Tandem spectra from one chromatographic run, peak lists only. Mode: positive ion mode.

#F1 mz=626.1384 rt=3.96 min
133.084, 638 / 136.946, 372 / 277.275, 436 /
335.656, 351 / 338.052, 457 / 353.944, 531 /
360.096, 457 / 411.198, 340 / 427.805, 308 /
437.779, 298 / 440.067, 393 / 442.849, 404 /
443.161, 999 / 444.156, 372 / 445.160, 276 /
509.239, 425 / 540.131, 319 / 557.024, 191 /
595.241, 53 / 609.803, 616

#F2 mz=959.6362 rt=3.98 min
330.899, 426 / 350.895, 148 / 352.922, 356 /
416.937, 217 / 440.958, 287 / 443.152, 999 /
444.167, 339 / 445.172, 521 / 465.144, 148 /
465.698, 139 / 481.865, 156 / 496.883, 400 /
499.166, 321 / 518.302, 104 / 576.642, 43 /
735.630, 269 / 736.046, 209 / 780.755, 348 /
803.107, 252 / 854.828, 209 / 932.854, 113

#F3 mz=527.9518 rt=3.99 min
107.973, 349 / 146.055, 404 / 189.106, 363 /
199.003, 253 / 226.899, 123 / 232.121, 329 /
300.917, 274 / 300.969, 185 / 339.888, 287 /
342.859, 253 / 374.086, 280 / 399.072, 267 /
401.868, 233 / 402.144, 253 / 405.856, 192 /
443.157, 999 / 444.123, 192 / 444.157, 192 /
445.168, 157 / 446.849, 198 / 461.165, 280 /
485.327, 233 / 503.484, 34 / 507.134, 253 /
525.266, 137

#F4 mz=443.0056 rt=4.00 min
105.073, 177 / 109.004, 153 / 110.070, 189 /
112.074, 157 / 131.040, 161 / 136.012, 214 /
149.021, 177 / 150.029, 157 / 163.036, 379 /
165.056, 149 / 191.112, 165 / 193.047, 999 /
194.136, 189 / 211.086, 467 / 211.111, 181 /
211.140, 201 / 212.074, 157 / 219.020, 181 /
229.158, 165 / 257.114, 238 / 265.718, 149 /
274.050, 169 / 278.901, 193 / 287.053, 254 /
287.799, 185 / 290.998, 206 / 324.113, 197 /
325.114, 149 / 333.122, 153 / 350.742, 169 /
371.112, 173 / 421.108, 169 / 425.169, 149 /
426.245, 153 / 435.217, 218 / 440.151, 165

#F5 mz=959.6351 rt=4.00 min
187.061, 258 / 267.187, 232 / 367.189, 304 /
374.922, 404 / 396.159, 298 / 403.841, 199 /
436.222, 66 / 443.155, 999 / 444.156, 218 /
444.167, 185 / 446.945, 258 / 447.396, 106 /
448.141, 271 / 502.840, 205 / 507.936, 284 /
516.879, 232 / 520.873, 60 / 548.777, 251 /
568.800, 238 / 570.762, 238 / 601.305, 139 /
659.056, 192 / 685.747, 179 / 703.830, 238 /
723.459, 245 / 729.698, 165 / 758.082, 86 /
790.589, 179 / 793.031, 146 / 796.204, 33 /
839.765, 159 / 848.195, 159 / 863.953, 66 /
864.626, 179 / 866.072, 53 / 885.467, 119

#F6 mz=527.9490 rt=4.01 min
148.063, 313 / 174.068, 423 / 182.083, 262 /
202.964, 254 / 227.042, 161 / 260.142, 237 /
270.880, 449 / 284.067, 186 / 288.928, 271 /
310.918, 296 / 313.982, 245 / 318.853, 212 /
323.909, 237 / 325.868, 279 / 342.100, 339 /
346.920, 262 / 362.847, 339 / 422.171, 330 /
443.156, 999 / 444.162, 525 / 445.193, 330 /
449.828, 110 / 455.277, 42 / 506.233, 195 /
525.280, 313 / 526.137, 203

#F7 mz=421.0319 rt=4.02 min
109.054, 60 / 117.069, 41 / 121.037, 20 /
122.062, 22 / 132.046, 41 / 132.081, 43 /
133.053, 33 / 134.059, 93 / 142.065, 25 /
145.064, 45 / 146.060, 313 / 147.068, 187 /
148.076, 101 / 159.065, 27 / 160.076, 192 /
161.077, 41 / 162.092, 21 / 173.062, 71 /
173.083, 196 / 174.061, 24 / 175.075, 69 /
188.066, 33 / 189.103, 999 / 190.070, 36 /
190.107, 177 / 191.117, 64 / 203.070, 153 /
203.120, 35 / 217.092, 25 / 231.072, 21 /
231.110, 32 / 232.121, 64

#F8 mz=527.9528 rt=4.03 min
129.991, 474 / 146.893, 50 / 190.098, 373 /
202.018, 232 / 203.177, 141 / 211.085, 353 /
251.206, 333 / 270.035, 293 / 286.089, 262 /
324.762, 151 / 337.188, 202 / 345.273, 50 /
347.195, 151 / 356.855, 313 / 415.089, 363 /
419.222, 151 / 440.088, 272 / 440.660, 525 /
443.147, 818 / 444.166, 999 / 444.483, 242 /
444.760, 81 / 444.823, 192 / 445.163, 303 /
445.205, 121 / 455.099, 434 / 459.107, 202 /
493.180, 363

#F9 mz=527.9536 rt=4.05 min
149.026, 180 / 152.116, 211 / 215.042, 164 /
253.100, 79 / 263.834, 190 / 275.029, 243 /
287.047, 201 / 287.958, 137 / 295.193, 211 /
392.287, 190 / 400.202, 275 / 415.094, 137 /
441.660, 217 / 443.160, 999 / 444.156, 380 /
470.098, 148 / 471.744, 169 / 481.918, 317 /
496.155, 116 / 527.956, 217

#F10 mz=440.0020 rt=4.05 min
103.019, 397 / 103.869, 487 / 112.010, 397 /
128.925, 538 / 135.046, 717 / 149.029, 577 /
150.031, 551 / 163.014, 384 / 163.038, 461 /
165.985, 474 / 193.055, 999 / 194.062, 423 /
198.038, 500 / 203.072, 435 / 211.081, 577 /
213.117, 487 / 220.933, 371 / 229.095, 435 /
232.036, 563 / 250.999, 653 / 261.979, 602 /
262.994, 551 / 269.855, 512 / 275.066, 410 /
279.896, 640 / 324.112, 717 / 331.961, 410 /
333.362, 500 / 334.115, 563 / 362.104, 563 /
398.802, 474 / 408.064, 640 / 421.256, 538 /
422.163, 448 / 426.114, 538 / 436.239, 320

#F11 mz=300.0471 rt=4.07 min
110.064, 126 / 115.053, 126 / 117.073, 255 /
118.074, 129 / 130.066, 143 / 131.072, 157 /
142.067, 138 / 143.075, 289 / 144.082, 483 /
145.084, 157 / 148.005, 129 / 154.056, 112 /
155.056, 132 / 157.078, 250 / 158.082, 101 /
169.079, 115 / 170.064, 163 / 178.067, 118 /
189.202, 126 / 201.866, 118 / 217.014, 123 /
230.103, 121 / 233.132, 115 / 243.113, 126 /
244.110, 143 / 248.313, 107 / 254.096, 112 /
256.099, 999 / 256.882, 166 / 257.103, 233 /
257.990, 112 / 269.108, 362 / 270.112, 112 /
271.123, 401 / 272.123, 311 / 283.105, 129

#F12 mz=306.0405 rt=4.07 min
107.967, 81 / 119.061, 520 / 121.071, 107 /
131.063, 87 / 133.050, 77 / 135.106, 57 /
146.968, 79 / 147.056, 999 / 148.056, 87 /
148.958, 28 / 149.063, 77 / 150.024, 83 /
155.815, 69 / 170.121, 77 / 171.122, 81 /
175.046, 87 / 175.064, 101 / 176.020, 30 /
176.890, 65 / 204.076, 87 / 217.140, 87 /
226.216, 63 / 233.147, 48 / 279.011, 65

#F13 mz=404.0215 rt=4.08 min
99.070, 338 / 114.853, 213 / 165.117, 242 /
169.068, 309 / 189.043, 301 / 197.062, 250 /
205.022, 250 / 208.083, 257 / 223.089, 323 /
238.058, 279 / 239.178, 309 / 248.090, 382 /
251.027, 316 / 251.073, 999 / 252.070, 874 /
253.141, 110 / 253.829, 140 / 254.860, 140 /
255.099, 353 / 257.920, 191 / 259.046, 301 /
263.075, 287 / 278.075, 632 / 279.077, 654 /
280.073, 588 / 280.106, 287 / 281.874, 95 /
336.122, 617 / 336.184, 206 / 337.127, 220 /
337.814, 81 / 338.126, 301 / 380.096, 272

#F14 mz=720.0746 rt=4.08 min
113.912, 194 / 139.184, 173 / 144.080, 209 /
156.990, 230 / 157.076, 230 / 195.815, 209 /
202.049, 141 / 256.110, 214 / 269.114, 152 /
271.122, 387 / 272.117, 382 / 294.844, 162 /
300.149, 999 / 301.150, 125 / 334.843, 162 /
342.689, 167 / 368.843, 136 / 394.857, 188 /
396.068, 173 / 443.161, 523 / 444.156, 141 /
444.171, 225 / 445.176, 141 / 447.039, 167 /
457.186, 178 / 460.106, 173 / 479.117, 152 /
499.744, 141 / 511.082, 194 / 515.329, 209 /
553.108, 194 / 558.867, 141 / 560.722, 162 /
697.220, 157 / 707.532, 188 / 717.365, 241

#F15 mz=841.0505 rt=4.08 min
207.111, 97 / 226.950, 110 / 233.113, 100 /
289.236, 145 / 306.997, 164 / 344.076, 145 /
368.174, 93 / 416.839, 90 / 416.998, 77 /
419.848, 164 / 421.180, 999 / 422.130, 103 /
423.198, 161 / 443.088, 97 / 443.159, 483 /
444.150, 113 / 444.203, 110 / 445.158, 145 /
446.479, 97 / 464.063, 113 / 471.787, 110 /
521.101, 113 / 536.110, 77 / 540.140, 90 /
578.132, 87 / 596.995, 81 / 603.856, 135 /
681.928, 87 / 704.301, 113 / 717.445, 77 /
730.936, 155 / 749.296, 97 / 762.890, 106 /
774.899, 77 / 828.609, 87 / 834.905, 129

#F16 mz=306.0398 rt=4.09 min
110.963, 90 / 119.061, 616 / 121.077, 197 /
122.078, 125 / 132.051, 57 / 147.056, 999 /
147.872, 49 / 148.057, 231 / 149.071, 61 /
175.049, 70 / 175.083, 49 / 176.051, 64 /
176.945, 50 / 178.947, 50 / 191.073, 49 /
201.015, 50 / 201.077, 87 / 202.998, 71 /
217.136, 90 / 221.022, 73 / 226.931, 49 /
234.949, 80 / 238.151, 75 / 243.115, 47 /
263.184, 44 / 306.041, 56

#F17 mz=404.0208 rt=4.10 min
118.158, 173 / 138.942, 297 / 146.026, 380 /
165.066, 388 / 177.091, 347 / 179.016, 388 /
195.080, 322 / 200.891, 405 / 209.780, 537 /
210.059, 314 / 219.011, 140 / 223.086, 429 /
233.064, 322 / 251.071, 553 / 252.070, 297 /
253.078, 355 / 254.088, 132 / 263.084, 281 /
278.086, 314 / 279.080, 149 / 303.018, 41 /
313.372, 190 / 316.091, 314 / 331.199, 182 /
336.122, 999 / 391.140, 421

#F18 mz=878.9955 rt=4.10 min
307.128, 189 / 350.201, 95 / 350.786, 131 /
364.402, 147 / 412.983, 189 / 443.153, 999 /
444.151, 547 / 445.171, 137 / 446.158, 142 /
459.129, 946 / 459.213, 221 / 460.137, 410 /
461.136, 163 / 463.137, 226 / 478.375, 279 /
511.094, 205 / 540.083, 131 / 561.357, 147 /
566.869, 147 / 589.731, 205 / 613.188, 179 /
616.178, 163 / 636.103, 121 / 643.332, 168 /
658.085, 168 / 667.580, 121 / 675.957, 131 /
684.043, 131 / 694.803, 158 / 703.090, 195 /
720.961, 174 / 724.122, 163 / 748.946, 184 /
764.225, 100 / 800.654, 231 / 857.896, 121

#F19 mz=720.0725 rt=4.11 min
157.069, 219 / 161.017, 187 / 221.069, 180 /
249.016, 303 / 257.105, 206 / 271.124, 567 /
272.119, 251 / 285.006, 32 / 300.149, 548 /
301.145, 245 / 309.043, 297 / 340.349, 213 /
342.867, 32 / 392.992, 239 / 407.191, 213 /
436.209, 32 / 443.152, 999 / 444.151, 458 /
445.156, 425 / 456.798, 103 / 477.962, 32 /
488.106, 200 / 505.436, 103 / 506.152, 219 /
512.621, 219 / 524.144, 290 / 540.130, 155 /
545.039, 258 / 571.108, 206 / 575.020, 226 /
577.112, 226 / 613.016, 174 / 690.565, 277 /
698.554, 213 / 702.220, 193 / 717.321, 264

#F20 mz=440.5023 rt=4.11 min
113.011, 244 / 135.041, 250 / 148.080, 212 /
160.076, 261 / 163.044, 320 / 178.013, 250 /
179.029, 266 / 184.017, 228 / 191.117, 358 /
192.134, 255 / 193.051, 640 / 194.055, 217 /
211.089, 999 / 213.053, 244 / 218.093, 277 /
227.093, 282 / 240.074, 364 / 248.077, 576 /
254.098, 386 / 257.092, 348 / 286.083, 250 /
303.151, 299 / 303.203, 217 / 307.226, 239 /
333.114, 304 / 334.129, 299 / 338.154, 282 /
342.140, 239 / 350.078, 233 / 393.098, 206 /
398.023, 206 / 416.335, 223 / 418.921, 299

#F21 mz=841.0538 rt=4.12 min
129.989, 22 / 135.068, 22 / 147.830, 23 /
160.077, 24 / 164.121, 25 / 173.085, 21 /
189.100, 26 / 191.130, 22 / 192.144, 22 /
203.071, 21 / 203.108, 25 / 210.937, 22 /
220.096, 30 / 232.281, 20 / 279.120, 21 /
327.687, 35 / 386.469, 22 / 391.151, 27 /
391.320, 24 / 396.994, 21 / 403.161, 28 /
413.290, 21 / 419.308, 23 / 419.870, 21 /
420.209, 21 / 421.029, 22 / 421.058, 21 /
421.175, 999 / 421.777, 32 / 422.179, 365 /
423.183, 120 / 424.168, 24 / 443.161, 87 /
444.164, 59 / 603.913, 29 / 838.131, 27

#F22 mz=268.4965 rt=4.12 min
115.034, 340 / 127.026, 311 / 128.943, 319 /
146.058, 449 / 147.079, 340 / 152.059, 340 /
162.090, 304 / 175.078, 348 / 177.027, 304 /
177.992, 355 / 181.072, 304 / 182.040, 362 /
184.998, 405 / 186.998, 376 / 188.072, 333 /
189.101, 999 / 197.078, 311 / 198.074, 340 /
202.074, 369 / 203.034, 348 / 204.091, 427 /
211.081, 514 / 215.044, 333 / 216.084, 514 /
220.080, 622 / 224.029, 398 / 225.078, 470 /
227.073, 637 / 229.061, 319 / 230.069, 405 /
233.007, 326 / 235.022, 348 / 248.072, 369 /
256.084, 376 / 261.005, 333 / 265.034, 463

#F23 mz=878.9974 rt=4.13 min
112.960, 122 / 141.069, 110 / 185.906, 83 /
239.858, 98 / 264.778, 122 / 264.888, 104 /
279.037, 80 / 377.855, 98 / 400.679, 119 /
403.157, 107 / 408.039, 113 / 433.055, 110 /
443.156, 249 / 444.159, 136 / 445.166, 107 /
448.018, 113 / 458.206, 98 / 459.130, 999 /
460.137, 468 / 461.134, 92 / 461.228, 110 /
462.117, 98 / 577.121, 110 / 578.920, 101 /
622.051, 80 / 700.153, 187 / 703.712, 107 /
709.017, 136 / 710.720, 92 / 735.995, 142 /
812.256, 98 / 820.225, 89 / 824.246, 89 /
831.869, 107 / 841.904, 83 / 876.467, 122

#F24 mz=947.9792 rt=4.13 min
228.905, 55 / 255.766, 107 / 279.825, 79 /
300.050, 61 / 331.775, 65 / 364.117, 69 /
369.109, 52 / 386.982, 87 / 421.156, 57 /
422.186, 61 / 425.103, 79 / 443.157, 999 /
444.165, 351 / 445.154, 105 / 446.166, 79 /
449.422, 55 / 459.119, 61 / 478.109, 57 /
483.144, 69 / 508.559, 61 / 524.113, 69 /
524.735, 55 / 526.748, 57 / 527.118, 79 /
530.011, 57 / 541.165, 93 / 581.446, 89 /
723.800, 50 / 750.400, 77 / 764.251, 52 /
782.187, 59 / 849.045, 73 / 849.834, 69 /
885.950, 55 / 943.775, 59 / 945.311, 59

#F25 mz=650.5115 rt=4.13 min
231.123, 170 / 305.039, 134 / 319.112, 187 /
333.110, 227 / 334.121, 161 / 351.061, 294 /
362.103, 196 / 363.119, 156 / 391.072, 143 /
402.098, 250 / 403.792, 138 / 419.149, 129 /
421.172, 147 / 433.954, 152 / 440.146, 999 /
440.650, 785 / 441.157, 308 / 442.173, 170 /
442.299, 170 / 442.650, 232 / 442.815, 170 /
443.160, 620 / 444.151, 143 / 445.149, 196 /
449.147, 187 / 459.117, 143 / 460.143, 147 /
465.100, 134 / 477.135, 205 / 478.124, 174 /
479.163, 183 / 497.129, 134 / 511.602, 143 /
513.111, 210 / 526.396, 161 / 573.655, 152

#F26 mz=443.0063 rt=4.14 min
135.045, 187 / 144.042, 269 / 149.021, 288 /
150.034, 211 / 163.032, 336 / 168.042, 442 /
178.053, 207 / 182.812, 221 / 189.114, 192 /
190.100, 202 / 193.050, 999 / 194.052, 370 /
195.055, 370 / 196.026, 231 / 205.025, 216 /
211.083, 355 / 213.029, 216 / 222.047, 207 /
225.871, 211 / 240.073, 269 / 248.068, 202 /
254.102, 221 / 254.996, 187 / 317.203, 187 /
322.027, 216 / 343.116, 269 / 346.827, 259 /
350.007, 187 / 366.198, 231 / 380.080, 197 /
380.704, 231 / 418.893, 197 / 421.169, 341 /
422.169, 187 / 425.707, 288 / 440.161, 240

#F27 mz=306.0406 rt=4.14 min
96.885, 27 / 98.945, 35 / 105.968, 26 /
105.999, 36 / 107.061, 24 / 118.834, 28 /
118.999, 36 / 119.062, 405 / 120.043, 31 /
120.062, 61 / 121.078, 123 / 122.074, 24 /
132.067, 31 / 146.113, 31 / 146.978, 32 /
147.056, 999 / 148.059, 82 / 149.050, 28 /
149.074, 73 / 172.063, 34 / 175.050, 164 /
176.058, 88 / 179.941, 36 / 193.089, 34 /
196.958, 28 / 204.074, 30 / 217.133, 29 /
232.145, 54 / 232.175, 41 / 243.152, 28 /
260.141, 30 / 268.872, 28

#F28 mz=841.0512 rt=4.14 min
136.076, 181 / 164.917, 110 / 205.036, 149 /
223.261, 103 / 253.090, 126 / 319.963, 200 /
350.108, 123 / 360.703, 149 / 374.894, 139 /
415.458, 42 / 419.239, 116 / 421.171, 999 /
422.174, 307 / 423.167, 129 / 423.685, 49 /
431.004, 78 / 442.052, 49 / 443.155, 349 /
443.204, 97 / 444.149, 226 / 445.679, 61 /
446.175, 142 / 449.131, 120 / 459.111, 74 /
522.145, 133 / 523.164, 178 / 542.000, 91 /
586.974, 91 / 588.789, 103 / 595.924, 120 /
634.673, 74 / 718.819, 74 / 730.187, 91 /
758.119, 61 / 817.182, 68 / 839.545, 58

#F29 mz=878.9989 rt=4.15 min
99.961, 143 / 258.914, 157 / 284.096, 140 /
355.806, 95 / 356.892, 79 / 382.723, 81 /
443.154, 999 / 443.212, 118 / 444.157, 185 /
445.167, 90 / 448.853, 81 / 459.139, 592 /
460.002, 87 / 460.122, 112 / 460.160, 123 /
461.129, 123 / 461.164, 185 / 462.126, 104 /
463.128, 104 / 480.114, 70 / 486.581, 65 /
522.755, 104 / 544.119, 104 / 573.331, 90 /
593.080, 73 / 605.029, 109 / 616.139, 70 /
665.252, 154 / 677.231, 90 / 715.009, 112 /
720.282, 123 / 755.939, 123 / 765.678, 87 /
767.899, 73 / 786.213, 73 / 810.704, 98

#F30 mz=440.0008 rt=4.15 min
104.897, 98 / 107.055, 123 / 109.028, 120 /
121.028, 108 / 122.037, 115 / 130.068, 128 /
133.066, 108 / 135.045, 91 / 136.042, 79 /
137.028, 91 / 149.026, 120 / 161.058, 91 /
163.041, 162 / 166.059, 81 / 178.021, 108 /
178.867, 98 / 193.050, 999 / 193.131, 113 /
194.053, 145 / 195.054, 91 / 211.085, 155 /
211.105, 88 / 223.922, 86 / 239.067, 238 /
243.025, 103 / 248.071, 118 / 287.168, 120 /
312.091, 140 / 332.864, 81 / 333.116, 123 /
343.009, 88 / 362.098, 81 / 363.191, 98 /
387.108, 96 / 404.353, 130 / 426.117, 96

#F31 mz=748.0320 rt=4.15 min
155.053, 241 / 158.019, 251 / 203.060, 179 /
226.949, 195 / 244.794, 179 / 251.942, 184 /
284.123, 230 / 303.123, 205 / 326.903, 246 /
331.196, 241 / 361.002, 138 / 361.941, 246 /
375.156, 225 / 387.033, 184 / 387.840, 143 /
414.068, 266 / 421.770, 92 / 434.063, 200 /
441.136, 215 / 443.053, 184 / 443.154, 999 /
443.233, 164 / 443.954, 102 / 444.156, 210 /
444.424, 200 / 445.165, 205 / 446.924, 154 /
448.899, 200 / 479.904, 118 / 500.602, 102 /
541.134, 128 / 545.225, 179 / 655.030, 230 /
655.886, 102 / 664.867, 312 / 746.323, 190

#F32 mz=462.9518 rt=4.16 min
168.950, 545 / 187.015, 745 / 193.067, 509 /
193.892, 908 / 209.080, 164 / 213.108, 727 /
222.908, 890 / 227.165, 745 / 269.058, 436 /
287.151, 763 / 309.152, 999 / 316.842, 781 /
317.983, 491 / 326.069, 164 / 329.088, 582 /
331.921, 908 / 337.861, 563 / 347.147, 708 /
362.096, 763 / 377.172, 454 / 378.313, 963 /
411.105, 563 / 423.227, 200 / 438.237, 763 /
439.049, 672 / 458.885, 945 / 460.242, 672 /
460.956, 636

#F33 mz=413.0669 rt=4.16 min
121.880, 325 / 149.897, 219 / 154.093, 309 /
158.932, 97 / 195.105, 390 / 202.058, 284 /
213.091, 341 / 238.007, 390 / 241.085, 999 /
241.860, 179 / 242.097, 398 / 242.284, 219 /
243.814, 65 / 255.100, 317 / 256.104, 390 /
283.107, 349 / 285.107, 349 / 293.083, 300 /
300.796, 81 / 326.133, 747 / 326.720, 203 /
327.141, 260 / 329.146, 292 / 351.115, 309 /
367.712, 430 / 373.205, 260 / 411.198, 260

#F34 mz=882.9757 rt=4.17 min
184.133, 324 / 221.262, 88 / 266.796, 44 /
336.210, 394 / 374.109, 324 / 391.873, 96 /
403.148, 44 / 405.467, 403 / 422.406, 44 /
423.886, 368 / 430.777, 289 / 443.157, 999 /
444.161, 657 / 444.199, 333 / 444.261, 210 /
463.120, 272 / 471.112, 245 / 474.115, 386 /
479.766, 394 / 557.051, 202 / 557.089, 70 /
564.791, 315 / 576.114, 237 / 605.686, 166 /
618.157, 464 / 628.802, 342 / 628.886, 307 /
662.556, 377 / 704.258, 438 / 726.087, 44 /
729.709, 219 / 769.915, 324 / 881.344, 210

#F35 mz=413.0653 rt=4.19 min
101.080, 60 / 106.030, 45 / 114.090, 125 /
115.047, 38 / 124.902, 47 / 137.044, 39 /
141.081, 48 / 142.075, 39 / 155.075, 61 /
171.192, 73 / 188.905, 44 / 201.939, 44 /
206.055, 56 / 213.093, 186 / 215.065, 42 /
221.037, 43 / 221.193, 49 / 223.758, 37 /
241.086, 999 / 241.306, 37 / 242.086, 257 /
250.107, 40 / 251.068, 47 / 255.106, 112 /
256.103, 59 / 259.093, 44 / 282.112, 39 /
283.099, 62 / 284.099, 72 / 311.104, 39 /
317.905, 45 / 325.975, 55 / 326.141, 420 /
327.145, 171 / 328.145, 41 / 341.231, 38

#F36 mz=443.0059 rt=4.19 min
104.017, 146 / 135.038, 131 / 163.036, 237 /
165.066, 197 / 167.120, 172 / 168.037, 126 /
193.048, 999 / 194.052, 257 / 195.133, 86 /
204.936, 197 / 211.088, 172 / 217.081, 106 /
223.970, 288 / 239.085, 242 / 278.884, 247 /
290.109, 252 / 296.141, 197 / 315.161, 177 /
324.701, 166 / 410.350, 217

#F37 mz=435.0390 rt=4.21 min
108.996, 673 / 149.021, 933 / 178.997, 586 /
189.895, 586 / 197.083, 109 / 212.934, 825 /
221.040, 999 / 260.711, 608 / 302.670, 955 /
305.071, 825 / 313.062, 760 / 322.928, 760 /
348.130, 543 / 368.884, 434 / 383.982, 868 /
398.893, 304 / 433.239, 456

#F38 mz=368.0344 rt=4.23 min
106.954, 136 / 116.054, 171 / 126.832, 86 /
132.044, 164 / 132.067, 132 / 133.043, 118 /
134.059, 161 / 144.078, 146 / 146.025, 999 /
146.057, 200 / 146.093, 182 / 147.024, 100 /
147.072, 168 / 148.057, 182 / 148.077, 153 /
158.058, 121 / 159.058, 146 / 160.075, 596 /
161.076, 111 / 172.076, 153 / 174.093, 303 /
174.915, 164 / 188.083, 164 / 189.103, 150 /
191.113, 150 / 191.137, 218 / 203.114, 111 /
217.096, 475 / 218.103, 143 / 267.851, 125 /
283.004, 86 / 289.994, 125 / 336.135, 218 /
336.995, 89 / 337.139, 321 / 366.187, 146

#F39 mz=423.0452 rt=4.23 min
107.062, 306 / 107.969, 112 / 119.063, 198 /
120.045, 354 / 121.080, 168 / 132.037, 190 /
146.061, 123 / 147.065, 168 / 148.068, 194 /
149.071, 198 / 151.079, 112 / 158.973, 194 /
163.080, 201 / 173.064, 194 / 173.083, 123 /
179.128, 101 / 184.106, 153 / 189.101, 328 /
217.953, 183 / 219.058, 175 / 231.060, 123 /
246.082, 119 / 255.000, 183 / 255.092, 123 /
260.052, 108 / 307.233, 104 / 313.210, 183 /
325.275, 190 / 326.260, 108 / 329.966, 194 /
333.281, 93 / 349.115, 153 / 357.205, 160 /
367.130, 999 / 368.144, 149 / 421.181, 395

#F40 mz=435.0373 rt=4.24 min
135.078, 999 / 156.942, 556 / 162.971, 642 /
254.908, 642 / 259.937, 699 / 260.830, 542 /
268.005, 485 / 305.071, 542 / 314.215, 456 /
324.845, 371 / 327.220, 656 / 336.100, 500 /
347.139, 456

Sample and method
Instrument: maXis
Run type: standard
Method: Bruker maXis qTOF, positive ESI, C18 reversed phase LC-MS/MS
Material: natural product library compound MLS001140850
Title: NIH Natural Products Library
Repository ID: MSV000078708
